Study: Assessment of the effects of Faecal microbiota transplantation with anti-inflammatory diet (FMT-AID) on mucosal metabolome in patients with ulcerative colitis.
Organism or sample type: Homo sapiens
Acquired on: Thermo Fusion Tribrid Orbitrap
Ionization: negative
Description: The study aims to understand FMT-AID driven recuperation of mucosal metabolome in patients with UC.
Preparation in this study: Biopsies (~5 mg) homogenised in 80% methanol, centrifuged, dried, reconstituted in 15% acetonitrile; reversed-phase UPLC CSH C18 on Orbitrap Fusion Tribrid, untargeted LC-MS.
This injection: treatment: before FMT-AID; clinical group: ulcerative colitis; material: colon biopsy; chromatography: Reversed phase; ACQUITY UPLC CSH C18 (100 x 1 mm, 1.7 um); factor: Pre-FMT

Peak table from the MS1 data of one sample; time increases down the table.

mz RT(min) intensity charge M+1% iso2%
172.042 2.00 1.3e4 - - -
271.006 2.00 1.2e4 - - -
288.120 2.00 1.1e4 - - -
309.109 2.00 8.5e3 - - -
140.994 2.00 7.9e3 - - -
171.103 2.00 6.9e3 - - -
128.019 2.03 6.7e4 - - -
308.054 2.03 3.3e4 - - -
128.052 2.03 3.2e4 - - -
325.981 2.03 2.4e4 - - -
322.940 2.03 1.4e4 - - -
331.091 2.03 1.4e4 - - -
172.962 2.03 1.3e4 - - -
287.942 2.03 1.1e4 - - -
78.919 2.03 1.0e4 - - -
370.917 2.03 7.3e3 - - -
244.046 2.06 8.4e4 - - -
264.010 2.06 3.2e4 - - -
268.044 2.06 1.8e4 - - -
274.972 2.06 1.3e4 - - -
399.079 2.06 1.3e4 - - -
425.005 2.06 1.1e4 - - -
322.989 2.06 1.0e4 - - -
196.984 2.06 9.8e3 - - -
142.925 2.06 8.3e3 - - -
266.028 2.09 3.0e4 - - -
259.007 2.09 2.1e4 - - -
247.094 2.09 1.3e4 - - -
235.040 2.09 1.3e4 - - -
245.947 2.09 1.1e4 - - -
357.924 2.09 1.0e4 - - -
402.200 2.09 9.0e3 - - -
158.014 2.09 8.8e3 - - -
207.068 2.09 7.9e3 - - -
443.013 2.09 7.0e3 - - -
155.010 2.12 3.4e4 - - -
145.014 2.12 2.3e4 - - -
280.989 2.12 8.4e3 - - -
101.941 2.12 7.8e3 - - -
261.851 2.12 7.3e3 - - -
